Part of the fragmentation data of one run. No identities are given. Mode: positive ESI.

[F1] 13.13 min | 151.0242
67.055 ... 35
74.932 ... 28
81.070 ... 57
95.086 ... 73
105.070 ... 47
109.065 ... 33
109.101 ... 53
128.019 ... 82
134.038 ... 32
151.024 ... 100

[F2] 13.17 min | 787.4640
81.071 ... 3
83.086 ... 3
86.097 ... 14
125.000 ... 8
184.073 ... 100
185.077 ... 13
216.923 ... 13
311.259 ... 3
323.220 ... 6
561.450 ... 44

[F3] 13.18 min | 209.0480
67.974 ... 79
168.942 ... 60
209.049 ... 100

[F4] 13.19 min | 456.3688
51.027 ... 5
137.009 ... 6
153.003 ... 17
155.019 ... 26
171.014 ... 100
179.057 ... 5
181.071 ... 6
197.066 ... 31
208.103 ... 5
290.359 ... 5

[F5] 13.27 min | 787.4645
60.082 ... 6
86.097 ... 18
125.000 ... 10
184.073 ... 100
185.077 ... 14
312.261 ... 3
313.276 ... 3
323.219 ... 5
387.361 ... 2
561.449 ... 52

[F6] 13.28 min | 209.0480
138.034 ... 42
209.048 ... 100

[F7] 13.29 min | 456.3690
58.015 ... 5
72.062 ... 5
137.009 ... 5
153.003 ... 16
155.020 ... 23
165.161 ... 6
171.014 ... 100
196.171 ... 6
197.066 ... 41
433.350 ... 6

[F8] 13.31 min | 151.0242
95.086 ... 49
105.070 ... 39
109.065 ... 30
109.101 ... 46
128.020 ... 55
151.025 ... 100

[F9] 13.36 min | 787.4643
60.082 ... 5
86.097 ... 18
125.000 ... 11
184.073 ... 100
185.077 ... 13
323.219 ... 8
353.266 ... 4
561.354 ... 2
561.449 ... 46
626.669 ... 3

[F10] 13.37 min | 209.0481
89.991 ... 32
180.038 ... 42
209.048 ... 100

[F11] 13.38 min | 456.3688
76.937 ... 5
153.003 ... 16
155.019 ... 29
171.014 ... 100
181.070 ... 7
197.066 ... 42
224.286 ... 9
279.100 ... 6
348.898 ... 5

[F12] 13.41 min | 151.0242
77.925 ... 41
81.070 ... 39
95.086 ... 55
100.025 ... 62
105.004 ... 52
105.070 ... 53
109.065 ... 68
109.101 ... 50
128.020 ... 86
151.024 ... 100

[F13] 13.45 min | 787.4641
60.081 ... 3
71.086 ... 3
86.097 ... 15
109.102 ... 3
125.000 ... 9
184.073 ... 100
185.078 ... 13
323.219 ... 9
353.267 ... 3
561.449 ... 46

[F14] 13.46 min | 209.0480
58.957 ... 31
86.122 ... 31
209.049 ... 100

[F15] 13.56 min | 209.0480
56.981 ... 33
209.048 ... 100

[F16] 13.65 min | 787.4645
60.081 ... 4
86.097 ... 15
125.000 ... 10
184.073 ... 100
185.077 ... 12
303.309 ... 5
323.217 ... 9
353.265 ... 4
561.355 ... 3
561.449 ... 48

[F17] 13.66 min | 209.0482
65.024 ... 41
76.935 ... 44
126.888 ... 43
209.047 ... 100

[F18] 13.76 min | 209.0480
62.050 ... 38
209.048 ... 100

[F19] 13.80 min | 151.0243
52.910 ... 26
64.963 ... 22
95.086 ... 38
100.024 ... 45
109.065 ... 30
118.035 ... 24
123.081 ... 37
128.020 ... 48
146.030 ... 35
151.025 ... 100

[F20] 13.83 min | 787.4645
60.082 ... 4
86.097 ... 12
125.000 ... 6
184.073 ... 100
185.077 ... 12
224.284 ... 5
313.273 ... 3
323.220 ... 7
353.266 ... 8
561.447 ... 49

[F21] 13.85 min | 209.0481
69.071 ... 43
191.109 ... 60
209.047 ... 100

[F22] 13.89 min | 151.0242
66.884 ... 28
75.045 ... 30
81.070 ... 60
95.086 ... 50
100.025 ... 55
107.086 ... 29
109.065 ... 36
123.081 ... 36
128.020 ... 37
151.025 ... 100

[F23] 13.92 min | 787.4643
60.081 ... 4
86.097 ... 15
125.000 ... 7
184.073 ... 100
185.076 ... 12
218.254 ... 8
218.278 ... 8
323.219 ... 6
353.266 ... 5
561.450 ... 50

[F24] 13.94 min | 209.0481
92.894 ... 35
95.929 ... 32
143.851 ... 41
209.048 ... 100

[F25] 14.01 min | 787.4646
86.097 ... 18
125.000 ... 6
184.073 ... 100
185.076 ... 14
218.258 ... 15
303.341 ... 5
323.220 ... 7
353.267 ... 5
400.991 ... 4
561.450 ... 44

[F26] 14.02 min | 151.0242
57.048 ... 25
69.070 ... 23
81.070 ... 36
95.086 ... 68
100.025 ... 40
109.066 ... 58
109.102 ... 29
128.020 ... 46
151.024 ... 100

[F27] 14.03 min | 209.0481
57.071 ... 31
80.890 ... 27
197.084 ... 31
209.049 ... 100

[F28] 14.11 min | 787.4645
86.097 ... 18
125.001 ... 8
184.073 ... 100
185.077 ... 13
323.220 ... 10
448.240 ... 5
561.450 ... 53

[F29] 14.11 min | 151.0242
54.958 ... 26
81.070 ... 36
82.014 ... 29
95.086 ... 36
123.081 ... 27
128.020 ... 62
146.031 ... 41
151.024 ... 100

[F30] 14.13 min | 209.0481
113.850 ... 38
136.163 ... 40
209.048 ... 100

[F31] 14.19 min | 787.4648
60.082 ... 4
86.097 ... 12
125.000 ... 9
184.074 ... 100
185.076 ... 14
238.263 ... 3
323.220 ... 7
353.265 ... 5
448.966 ... 4
561.450 ... 46

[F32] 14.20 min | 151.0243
55.055 ... 47
72.058 ... 48
81.070 ... 57
93.055 ... 50
95.086 ... 63
100.025 ... 59
107.086 ... 44
109.065 ... 89
128.019 ... 88
151.024 ... 100

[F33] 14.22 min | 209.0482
50.927 ... 42
97.065 ... 47
203.939 ... 47
209.047 ... 100

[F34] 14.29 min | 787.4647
86.097 ... 15
125.000 ... 7
184.073 ... 100
185.076 ... 12
217.202 ... 7
217.227 ... 21
303.342 ... 6
323.218 ... 14
353.267 ... 6
561.451 ... 50

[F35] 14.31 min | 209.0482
53.945 ... 35
68.998 ... 29
89.983 ... 29
209.048 ... 100

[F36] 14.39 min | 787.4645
86.097 ... 17
125.000 ... 7
184.073 ... 100
185.077 ... 16
210.833 ... 6
217.206 ... 18
217.232 ... 12
303.319 ... 7
352.808 ... 5
561.450 ... 48

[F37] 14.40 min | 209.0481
82.051 ... 56
89.899 ... 51
114.966 ... 42
203.151 ... 51
209.048 ... 100

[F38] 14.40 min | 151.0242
75.027 ... 34
81.070 ... 41
95.086 ... 45
100.025 ... 40
109.065 ... 77
123.081 ... 38
128.019 ... 55
151.024 ... 100

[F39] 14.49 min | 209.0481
56.855 ... 61
90.438 ... 71
133.725 ... 63
181.371 ... 53
209.048 ... 100

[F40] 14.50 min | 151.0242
50.071 ... 29
93.070 ... 38
95.086 ... 57
98.937 ... 28
100.024 ... 38
128.019 ... 48
151.024 ... 100

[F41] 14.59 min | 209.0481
106.868 ... 40
207.032 ... 48
209.047 ... 100

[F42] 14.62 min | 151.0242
50.058 ... 35
81.070 ... 67
95.086 ... 74
100.025 ... 41
105.070 ... 56
109.065 ... 40
128.020 ... 83
137.842 ... 38
147.100 ... 39
151.025 ... 100

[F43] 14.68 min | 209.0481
209.012 ... 79
209.047 ... 100
209.094 ... 41
209.154 ... 58

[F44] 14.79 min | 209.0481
52.993 ... 27
56.923 ... 28
83.878 ... 30
203.938 ... 33
209.048 ... 100

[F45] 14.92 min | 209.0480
83.087 ... 37
175.784 ... 32
209.049 ... 100

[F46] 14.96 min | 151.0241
79.903 ... 49
81.070 ... 90
95.086 ... 62
100.025 ... 56
109.065 ... 95
109.101 ... 67
128.019 ... 72
151.023 ... 100

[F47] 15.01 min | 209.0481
192.980 ... 34
207.033 ... 46
209.048 ... 100

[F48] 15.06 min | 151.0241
81.070 ... 51
95.085 ... 43
100.025 ... 53
105.070 ... 30
109.065 ... 43
123.081 ... 48
128.019 ... 55
151.024 ... 100

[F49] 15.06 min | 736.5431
57.071 ... 17
74.097 ... 100
217.754 ... 16
277.006 ... 4
303.315 ... 5
383.138 ... 4
439.200 ... 8
495.265 ... 10
607.388 ... 5
683.853 ... 4

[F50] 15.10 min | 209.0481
87.948 ... 21
126.154 ... 21
203.939 ... 40
209.049 ... 100

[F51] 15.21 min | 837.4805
161.801 ... 5
179.003 ... 6
351.247 ... 6
375.251 ... 15
499.248 ... 6
611.464 ... 100
837.468 ... 12

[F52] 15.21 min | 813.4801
126.931 ... 6
292.303 ... 8
303.332 ... 17
351.251 ... 28
414.291 ... 6
587.464 ... 100

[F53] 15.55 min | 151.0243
67.055 ... 41
68.943 ... 36
81.071 ... 49
87.008 ... 36
100.025 ... 68
109.904 ... 45
128.020 ... 100
151.025 ... 94

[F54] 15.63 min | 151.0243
54.917 ... 19
58.060 ... 20
79.905 ... 19
90.111 ... 20
105.071 ... 25
123.081 ... 28
128.020 ... 38
151.024 ... 100

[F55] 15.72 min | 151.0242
83.117 ... 37
95.086 ... 35
105.070 ... 52
109.065 ... 38
109.102 ... 46
117.967 ... 45
123.081 ... 40
128.020 ... 97
146.029 ... 48
151.024 ... 100

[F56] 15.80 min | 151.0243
81.070 ... 26
95.086 ... 37
105.070 ... 33
109.065 ... 23
116.967 ... 39
117.966 ... 49
118.035 ... 34
128.019 ... 44
151.024 ... 100

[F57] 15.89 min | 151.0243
60.005 ... 24
81.070 ... 51
95.086 ... 48
100.025 ... 26
107.086 ... 27
109.065 ... 33
117.966 ... 61
126.831 ... 23
128.019 ... 54
151.024 ... 100

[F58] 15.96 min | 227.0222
50.028 ... 45
66.992 ... 45
86.097 ... 100
90.976 ... 51
203.938 ... 46

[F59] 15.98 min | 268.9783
57.062 ... 2
73.047 ... 3
152.084 ... 2
160.104 ... 2
224.256 ... 3
228.123 ... 3
266.997 ... 4
268.978 ... 100

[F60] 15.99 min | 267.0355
73.047 ... 93
91.058 ... 100
229.001 ... 38
250.969 ... 16
251.001 ... 15
252.983 ... 43
256.769 ... 12
265.020 ... 26

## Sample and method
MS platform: Q Exactive HF
Run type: blank
Method: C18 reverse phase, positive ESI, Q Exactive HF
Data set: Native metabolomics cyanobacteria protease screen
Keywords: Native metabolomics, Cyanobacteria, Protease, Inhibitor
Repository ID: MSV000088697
